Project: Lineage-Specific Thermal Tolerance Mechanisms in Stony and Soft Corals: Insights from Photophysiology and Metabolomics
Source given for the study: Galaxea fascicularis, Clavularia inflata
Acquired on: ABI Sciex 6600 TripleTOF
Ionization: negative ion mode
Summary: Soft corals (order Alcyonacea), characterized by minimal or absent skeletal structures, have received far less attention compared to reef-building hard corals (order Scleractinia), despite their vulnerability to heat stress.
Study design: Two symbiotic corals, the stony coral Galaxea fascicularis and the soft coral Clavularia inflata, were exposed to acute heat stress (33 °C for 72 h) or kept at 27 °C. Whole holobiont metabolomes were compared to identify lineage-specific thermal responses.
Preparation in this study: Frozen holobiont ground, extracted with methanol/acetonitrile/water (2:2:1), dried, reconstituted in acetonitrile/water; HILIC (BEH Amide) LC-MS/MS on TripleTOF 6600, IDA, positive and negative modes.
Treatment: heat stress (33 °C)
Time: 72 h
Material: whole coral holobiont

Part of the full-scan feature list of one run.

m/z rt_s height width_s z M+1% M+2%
292.125 36 1.5e7 5 2 41 -
285.186 36 1.3e7 2 - - -
279.117 36 1.2e7 3 2 30 -
214.072 36 1.2e7 5 - - -
285.117 36 1.2e7 5 - - -
293.132 36 1.0e7 4 2 40 -
327.160 37 7.0e7 2 - - -
387.181 37 5.3e7 2 1 23 -
441.169 37 4.0e7 2 - - -
283.170 37 2.8e7 2 - - -
839.499 37 1.7e7 3 - - -
841.514 37 1.4e7 2 - - -
265.160 37 1.1e7 2 - - -
309.150 37 1.1e7 2 - - -
431.293 38 9.1e8 4 1 26 -
417.277 38 6.5e8 4 1 25 -
357.280 38 2.7e8 2 - - -
267.269 38 1.5e8 3 1 19 -
807.530 38 4.0e7 2 1 48 -
937.514 38 2.7e7 2 1 65 30
445.309 38 2.4e7 4 - - -
503.187 38 2.2e7 2 - - -
295.301 38 1.6e7 3 - - -
281.285 38 1.2e7 3 - - -
236.990 38 1.0e7 4 - - -
403.262 38 6.8e9 4 1 23 -
809.546 38 3.8e7 3 - - -
429.277 38 2.6e7 3 1 20 -
100.817 38 1.1e7 3 - - -
253.254 38 9.9e6 3 - - -
405.277 39 9.2e9 3 1 23 3
377.246 39 2.2e9 2 1 21 3
391.262 39 1.8e9 2 1 21 3
389.246 39 4.9e8 3 1 21 -
419.294 39 2.4e8 3 1 22 5
433.310 39 1.2e8 3 1 22 -
375.230 39 8.7e7 3 1 20 -
435.288 39 4.3e7 3 1 22 -
401.246 39 3.6e7 3 1 23 -
408.243 39 3.5e7 3 - - -
437.304 39 2.4e7 3 - - -
392.249 39 2.2e7 3 - - -
509.087 39 2.1e7 3 1 28 -
418.263 39 1.6e7 3 - - -
101.321 39 1.5e7 3 - - -
435.203 39 1.5e7 3 - - -
434.258 39 1.3e7 3 - - -
152.996 39 1.2e7 3 - - -
413.164 39 1.1e7 4 - - -
392.146 39 9.7e6 7 - - -
227.202 40 6.9e7 3 1 13 19
273.186 40 4.8e7 3 1 18 -
254.221 40 3.6e7 3 - - -
319.228 40 3.2e7 5 1 21 -
793.514 40 2.1e7 4 1 47 -
249.186 40 1.9e7 3 - - -
413.291 40 1.8e7 4 1 41 -
225.186 40 1.8e7 3 - - -
347.259 40 1.2e7 6 1 23 -
441.322 40 1.1e7 4 - - -
763.467 40 1.6e8 5 1 47 -
766.486 40 5.7e7 4 1 38 9
365.270 40 2.1e7 11 1 28 -
865.514 40 1.6e7 5 1 57 -
505.203 40 1.6e7 4 1 38 -
791.498 40 1.3e7 5 1 60 -
335.223 41 2.9e7 11 - - -
750.553 42 4.0e7 4 1 49 -
92.025 42 3.3e7 4 - - -
91.030 42 1.1e7 14 - - -
126.905 42 2.1e7 3 - - -
736.537 42 2.0e7 5 1 48 22
331.264 43 7.4e7 9 1 22 3
180.981 43 1.5e7 7 - - -
329.249 44 1.5e7 5 1 23 -
303.233 44 1.3e9 5 1 23 2
259.243 44 1.0e7 4 1 20 -
301.217 46 5.8e8 4 1 21 1
281.249 46 1.9e8 4 1 18 4
327.233 46 1.8e8 3 1 24 2
333.207 46 2.7e7 12 1 24 -
126.970 46 2.2e7 7 - - -
279.233 46 3.9e8 3 1 21 2
283.264 46 1.1e8 3 1 22 2
116.929 46 4.5e7 9 - - -
83.025 46 2.9e7 7 - - -
214.072 46 1.4e7 3 - - -
267.233 46 1.0e7 4 1 24 -
194.046 46 9.9e6 9 1 15 -
269.249 47 9.8e6 3 - - -
255.233 48 9.1e8 3 1 18 2
253.217 48 4.7e8 3 1 17 1
275.202 48 4.0e8 3 1 20 3
277.217 48 2.9e8 3 1 20 -
307.192 48 1.1e7 6 1 18 -
309.207 48 1.1e7 7 1 21 -
150.922 48 3.3e7 8 1 4 -
411.312 48 1.3e7 3 1 28 -
85.004 49 1.0e8 10 - - -
249.186 49 8.9e7 3 1 18 2
251.202 49 7.7e7 3 1 19 -
241.217 49 3.3e7 3 1 15 -
92.025 49 3.0e7 9 - - -
148.924 49 2.9e7 7 1 4 3
83.025 49 2.7e7 3 - - -
299.202 49 2.0e7 3 1 19 -
78.919 49 1.2e7 6 - - -
93.009 49 1.1e7 14 - - -
227.202 50 4.0e8 3 1 15 -
80.917 50 1.7e7 3 - - -
317.212 50 1.0e8 3 1 23 3
225.186 50 8.9e7 3 1 16 -
126.970 50 2.4e7 5 - - -
810.480 50 1.6e7 3 1 48 -
767.475 50 1.3e7 3 1 43 -
803.451 50 1.3e7 3 1 36 -
373.275 50 1.0e7 3 1 34 -
431.293 51 2.4e8 5 1 27 4
417.278 52 1.8e8 5 1 25 3
85.004 52 8.7e7 3 - - -
503.187 52 2.5e7 3 1 34 -
353.233 52 1.1e7 3 - - -
403.262 52 1.9e9 4 1 23 2
80.917 52 3.4e8 2 - - -
78.919 52 3.3e8 2 - - -
273.186 52 1.1e8 3 1 21 2
441.322 52 3.9e7 3 1 25 -
393.301 52 3.1e7 4 1 27 -
229.196 52 2.9e7 3 1 19 -
267.269 52 2.2e7 5 1 24 -
175.149 52 1.1e7 3 - - -
807.530 52 9.9e6 5 1 38 15
389.246 53 9.4e7 5 1 24 -
106.981 53 7.5e7 4 1 2 5
375.230 54 1.0e7 8 1 25 -
413.291 54 1.1e7 5 - - -
178.844 56 6.0e7 11 - - -
80.917 56 2.9e9 5 - - -
126.970 56 2.2e7 4 - - -
483.188 56 1.3e7 5 1 24 89
78.919 57 2.6e9 7 - - -
160.843 57 4.0e7 6 - - -
158.845 57 1.9e7 6 - - -
162.841 58 2.1e7 6 - - -
240.751 58 1.6e7 7 - - -
177.870 58 1.0e7 6 - - -
238.754 59 1.6e7 8 - - -
80.917 59 2.7e9 3 - - -
78.919 59 2.4e9 5 - - -
180.842 59 5.9e7 11 - - -
184.823 59 1.2e7 8 - - -
182.825 60 2.7e7 7 - - -
180.827 60 1.1e7 9 - - -
675.348 60 1.0e7 4 1 32 93
670.336 61 2.9e7 4 1 32 9
668.338 61 2.5e7 4 1 40 -
624.312 61 2.2e7 7 1 32 99
319.228 61 1.4e7 9 - - -
78.919 61 1.7e9 3 - - -
937.514 61 1.4e7 9 1 64 29
83.025 62 1.7e7 3 - - -
129.056 63 1.3e7 3 - - -
126.970 64 2.1e7 5 - - -
365.270 64 1.6e7 11 1 30 -
544.386 64 1.4e7 6 1 31 -
122.976 65 3.7e7 4 - - -
92.025 65 2.7e7 5 - - -
335.223 65 9.0e7 6 1 21 2
317.212 65 1.4e7 9 - - -
865.513 66 2.6e7 7 1 57 19
349.202 66 1.5e7 5 1 18 -
129.056 66 1.4e7 3 - - -
85.004 67 9.5e7 6 - - -
83.025 67 3.2e7 9 - - -
333.207 67 2.9e7 9 1 22 -
408.243 67 1.4e7 7 - - -
182.997 67 8.7e7 9 1 5 -
116.929 67 4.8e7 28 - - -
435.202 67 1.0e7 8 1 26 -
433.309 68 6.1e7 7 1 26 5
419.293 69 1.0e8 8 1 23 5
811.562 70 1.4e7 8 1 60 -
833.544 70 1.0e7 9 1 45 -
505.203 71 2.4e7 10 1 37 -
405.278 71 3.3e9 9 1 23 4
93.009 71 1.6e7 97 - - -
269.212 71 1.0e7 7 1 27 -
391.262 72 5.7e8 10 1 24 3
122.976 73 5.3e7 37 - - -
149.995 73 4.7e7 92 - - -
106.981 75 1.2e7 6 - - -
309.207 75 1.6e7 10 1 21 -
311.223 75 1.4e7 9 1 22 -
377.246 76 7.0e8 11 1 22 3
92.025 76 3.4e7 11 - - -
791.499 77 1.5e7 12 1 52 -
311.187 77 1.1e7 5 1 20 -
793.514 78 2.9e7 13 1 45 -
574.433 78 2.6e7 13 1 35 8
435.289 78 1.1e7 12 1 28 -
